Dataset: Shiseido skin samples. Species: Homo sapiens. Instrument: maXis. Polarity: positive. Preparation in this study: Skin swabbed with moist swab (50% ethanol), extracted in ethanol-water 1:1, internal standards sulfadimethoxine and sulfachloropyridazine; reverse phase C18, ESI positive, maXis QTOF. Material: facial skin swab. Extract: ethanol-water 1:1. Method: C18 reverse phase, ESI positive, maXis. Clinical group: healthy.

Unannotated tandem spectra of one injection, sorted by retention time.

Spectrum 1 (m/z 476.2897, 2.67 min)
Vs [>50%]:
459.281
S [20-50%]:
460.284, 133.085
M [5-20%]:
474.233, 461.291, 415.261, 371.231, 221.139, 177.111, 134.087
W [<5%]:
474.311, 459.347, 441.111, 439.153, 420.350, 416.250, 411.107, 386.946, 368.912, 312.841, 284.185, 283.172, 281.920, 235.117, 216.121, 175.091, 107.074, 89.063

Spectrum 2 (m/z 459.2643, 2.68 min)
Vs [>50%]:
177.111, 133.084
S [20-50%]:
283.181, 239.159, 89.058
M [5-20%]:
449.467, 425.242, 413.244, 410.900, 398.099, 390.896, 383.053, 371.386, 371.228, 352.827, 309.190, 305.043, 290.958, 286.134, 247.136, 240.152, 222.144, 216.125, 178.115, 159.038, 117.092, 107.068, 90.065

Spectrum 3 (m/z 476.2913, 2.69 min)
Vs [>50%]:
459.278
S [20-50%]:
460.275, 133.084
M [5-20%]:
474.264, 474.233, 461.292, 415.262, 265.168, 221.139, 216.123, 177.112, 176.091, 131.069, 89.056
W [<5%]:
474.296, 462.277, 459.358, 455.088, 406.388, 394.291, 371.225, 298.355, 285.114, 283.199, 283.177, 239.143, 195.114, 166.155

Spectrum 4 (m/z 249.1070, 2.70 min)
Vs [>50%]:
231.105, 204.076, 190.061, 189.051, 183.072, 145.060
S [20-50%]:
233.011, 227.108, 216.093, 207.063, 205.076, 205.033, 203.062, 201.056, 200.942, 199.070, 198.179, 189.093, 173.053, 171.072, 144.056, 131.080
M [5-20%]:
247.092, 170.919

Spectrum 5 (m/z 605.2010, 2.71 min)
Vs [>50%]:
602.715, 249.113
S [20-50%]:
602.215
M [5-20%]:
603.206, 567.369, 547.173, 546.353, 495.149, 488.798, 470.269, 459.133, 450.102, 427.857, 416.987, 413.081, 397.125, 394.070, 392.070, 385.169, 359.915, 268.126, 261.112, 254.053, 250.113, 193.088, 189.092, 188.083, 158.994

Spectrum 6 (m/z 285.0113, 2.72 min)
Vs [>50%]:
156.011
S [20-50%]:
283.153
M [5-20%]:
273.933, 185.153, 158.007, 157.009, 156.086, 130.016, 121.060, 108.059, 108.044, 92.045
W [<5%]:
255.086, 250.008, 247.165, 243.140, 233.073, 208.874, 174.966, 97.101

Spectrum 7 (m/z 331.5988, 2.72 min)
Vs [>50%]:
329.113, 320.100, 167.070
S [20-50%]:
321.112, 311.096, 271.047, 260.083, 249.110, 187.081, 168.071, 116.985
M [5-20%]:
325.975, 324.126, 289.054, 278.089, 233.011, 230.066, 215.041, 207.102, 194.089, 190.055, 174.070, 172.134, 165.067, 161.012, 159.082, 140.992, 97.025

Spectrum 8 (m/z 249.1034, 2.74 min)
Vs [>50%]:
233.146, 231.144, 226.946, 220.938, 217.086, 204.074, 201.047, 194.907, 190.096, 187.073, 157.064, 144.072
S [20-50%]:
159.082, 129.067

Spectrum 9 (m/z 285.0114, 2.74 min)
Vs [>50%]:
156.012
S [20-50%]:
108.045
M [5-20%]:
158.020, 157.015, 141.089, 130.016, 85.099
W [<5%]:
283.190, 283.152, 271.031, 266.950, 266.185, 250.897, 248.134, 224.125, 211.038, 203.021, 161.143, 92.047

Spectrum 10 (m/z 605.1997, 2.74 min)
Vs [>50%]:
603.087, 591.203, 572.549, 445.812, 432.261, 396.372, 386.097, 384.019, 268.129, 262.112, 250.121, 244.032, 217.086, 215.128, 156.013
S [20-50%]:
603.174, 602.711, 602.196, 561.174, 560.103, 489.141, 485.167, 457.104, 421.124, 365.074, 295.133, 288.925, 269.126

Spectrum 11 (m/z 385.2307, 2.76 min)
Vs [>50%]:
147.099, 133.084, 103.076
S [20-50%]:
363.114, 253.159, 221.139, 177.113
M [5-20%]:
364.094, 342.001, 341.207, 314.047, 297.197, 293.100, 292.065, 283.354, 265.161, 257.026, 237.130, 233.068, 214.053, 201.005, 191.134, 175.097, 165.054, 148.101, 109.099, 107.072, 81.068

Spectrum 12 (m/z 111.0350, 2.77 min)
Vs [>50%]:
99.530
S [20-50%]:
97.029, 90.524
M [5-20%]:
108.535, 101.363, 98.509, 88.022, 82.403

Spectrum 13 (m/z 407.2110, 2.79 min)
Vs [>50%]:
397.055, 388.893, 387.147, 382.112, 373.070, 363.166, 361.096, 351.882, 331.844, 315.132, 312.845, 296.201, 267.157, 224.906, 137.007
S [20-50%]:
403.094, 368.880, 352.885, 352.869, 339.216, 332.216, 303.152
M [5-20%]:
352.396, 176.012

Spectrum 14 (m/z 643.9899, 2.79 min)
Vs [>50%]:
642.143, 625.822, 550.755, 501.024, 496.300, 477.798, 467.869, 456.813, 447.903, 446.141, 439.370, 419.131, 405.004, 394.910, 389.940, 281.081, 261.031, 98.061
S [20-50%]:
635.287, 622.850, 607.743, 531.139, 432.053
M [5-20%]:
595.444, 501.926, 486.429

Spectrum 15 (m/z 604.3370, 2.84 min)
Vs [>50%]:
587.325
S [20-50%]:
589.342, 588.820, 558.833, 504.989, 499.310, 489.142, 468.892, 426.348, 411.213, 403.437, 400.328, 397.873, 396.285, 372.908, 368.159, 309.194, 243.130, 237.109, 201.107, 155.069, 124.040
M [5-20%]:
588.331, 552.992, 478.497, 462.099, 399.092, 317.091

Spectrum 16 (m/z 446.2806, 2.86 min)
Vs [>50%]:
429.269
S [20-50%]:
430.270
M [5-20%]:
177.112, 147.100, 133.084, 103.075
W [<5%]:
431.272, 385.241, 341.215, 327.194, 283.118, 265.154, 253.156, 221.130, 209.135, 191.125, 190.018, 148.107, 89.057

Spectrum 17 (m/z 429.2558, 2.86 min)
Vs [>50%]:
103.074
S [20-50%]:
147.101, 133.086, 89.060
M [5-20%]:
394.070, 385.245, 353.215, 336.358, 314.121, 297.194, 279.184, 265.165, 258.083, 253.165, 235.142, 221.136, 195.122, 191.132, 181.046, 178.116, 177.134, 177.110, 133.118, 123.056, 107.070
W [<5%]:
408.871, 254.869, 131.069

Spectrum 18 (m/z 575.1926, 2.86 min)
Vs [>50%]:
573.324, 572.315, 572.228, 557.067, 506.678, 446.376, 440.176, 437.970, 400.026, 394.112, 370.919, 369.275, 363.029, 265.117, 250.112, 249.165, 249.109, 240.997
S [20-50%]:
573.200, 572.707, 506.169, 486.247, 473.184, 444.147, 435.131, 397.124, 338.071, 109.098

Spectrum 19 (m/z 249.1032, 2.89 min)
Vs [>50%]:
231.097, 230.996, 189.088, 170.122, 161.098, 159.078
S [20-50%]:
218.109, 216.080, 206.083, 205.072, 204.071, 199.071, 195.036, 195.017, 194.992, 187.078, 171.082, 170.070, 167.071, 160.079, 137.099, 117.067, 115.059
M [5-20%]:
227.896, 204.926, 177.846, 173.060, 156.051

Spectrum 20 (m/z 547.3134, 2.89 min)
Vs [>50%]:
496.978, 468.999, 464.066, 443.172, 301.113, 266.176, 177.120, 133.091, 118.100
S [20-50%]:
542.677, 537.510, 531.224, 530.935, 526.362, 506.136, 501.211, 459.283, 449.936, 431.165, 371.222, 366.004, 356.868, 294.117, 291.125, 283.181, 279.958, 239.148, 181.044

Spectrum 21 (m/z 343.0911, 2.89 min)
Vs [>50%]:
181.046
S [20-50%]:
341.149, 325.089, 98.974, 87.097
M [5-20%]:
327.076, 321.119, 307.145, 305.758, 281.174, 273.073, 272.892, 271.168, 270.923, 249.125, 241.040, 237.097, 228.121, 215.064, 204.079, 198.049, 193.046, 181.100, 180.078, 143.000, 139.044, 97.025, 85.031

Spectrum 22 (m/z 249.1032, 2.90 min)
Vs [>50%]:
202.095, 189.087, 161.092, 159.079
S [20-50%]:
241.054, 236.067, 232.178, 231.101, 221.923, 212.979, 204.078, 203.067, 194.947, 173.057, 173.024, 172.129, 170.077, 169.066, 157.119, 153.072, 151.074, 149.096, 142.071, 127.053, 116.062, 115.075, 95.048, 84.961

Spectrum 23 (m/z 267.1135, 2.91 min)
Vs [>50%]:
249.112
S [20-50%]:
250.113
M [5-20%]:
232.105, 221.118, 213.123, 212.929, 204.082, 189.091, 187.080, 178.066, 176.089, 171.077, 167.121, 160.074, 106.076
W [<5%]:
265.142, 252.033, 230.087, 225.111, 220.982, 217.046, 210.030, 203.102, 189.058, 172.981, 161.098, 157.061, 131.082

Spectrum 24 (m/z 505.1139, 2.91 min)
Vs [>50%]:
461.180, 455.312, 449.102, 443.167, 419.862, 328.955, 328.151, 225.126, 207.139, 189.101
S [20-50%]:
486.334, 456.840, 454.263, 450.490, 444.171, 440.791, 427.451, 423.188, 399.003, 382.870, 364.835, 361.169, 354.070, 341.168, 229.105, 213.154, 191.084, 181.049

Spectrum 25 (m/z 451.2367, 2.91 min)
Vs [>50%]:
439.245, 434.884, 413.264, 394.843, 391.962, 390.289, 364.815, 357.049, 353.095, 349.996, 272.195, 270.079, 254.884, 183.034
S [20-50%]:
443.020, 433.884, 433.815, 432.877, 416.385, 414.878, 301.064
M [5-20%]:
377.931, 293.974

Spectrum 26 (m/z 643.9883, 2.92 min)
Vs [>50%]:
616.066, 464.783, 464.007, 458.985, 396.966, 181.053
S [20-50%]:
631.336, 603.264, 575.219, 542.727, 537.190, 531.024, 522.813, 475.466, 473.049, 462.382, 453.089, 432.500, 398.960, 393.109, 354.162, 309.010, 285.326, 269.045, 267.154, 211.127, 192.045, 137.060

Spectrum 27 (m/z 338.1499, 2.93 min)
Vs [>50%]:
321.163, 316.934, 301.103, 285.864, 278.083, 254.922, 251.913, 247.091, 230.913, 104.047
S [20-50%]:
321.054, 320.981, 309.074, 282.881, 230.993, 217.109, 193.143
M [5-20%]:
260.778, 185.014

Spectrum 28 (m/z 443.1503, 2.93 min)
Vs [>50%]:
425.249, 424.323, 417.134, 414.008, 393.027, 388.343, 363.136, 346.822, 304.901, 302.196, 284.183, 228.070, 202.110, 159.068, 129.065
S [20-50%]:
299.189, 236.959, 141.055, 103.034
M [5-20%]:
429.094

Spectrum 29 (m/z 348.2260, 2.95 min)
Vs [>50%]:
229.144
M [5-20%]:
230.146
W [<5%]:
330.010, 326.141, 315.160, 307.078, 293.951, 293.144, 231.155, 139.112, 97.064

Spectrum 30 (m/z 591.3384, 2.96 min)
Vs [>50%]:
177.112, 133.085
S [20-50%]:
508.994, 459.282, 433.056, 366.012, 323.021, 310.204, 283.168, 175.089, 135.093
M [5-20%]:
569.059, 536.014, 528.140, 527.204, 521.978, 464.871, 460.282, 447.215, 441.134, 395.085, 371.227, 309.186, 299.054, 287.304, 272.165, 265.187, 247.927
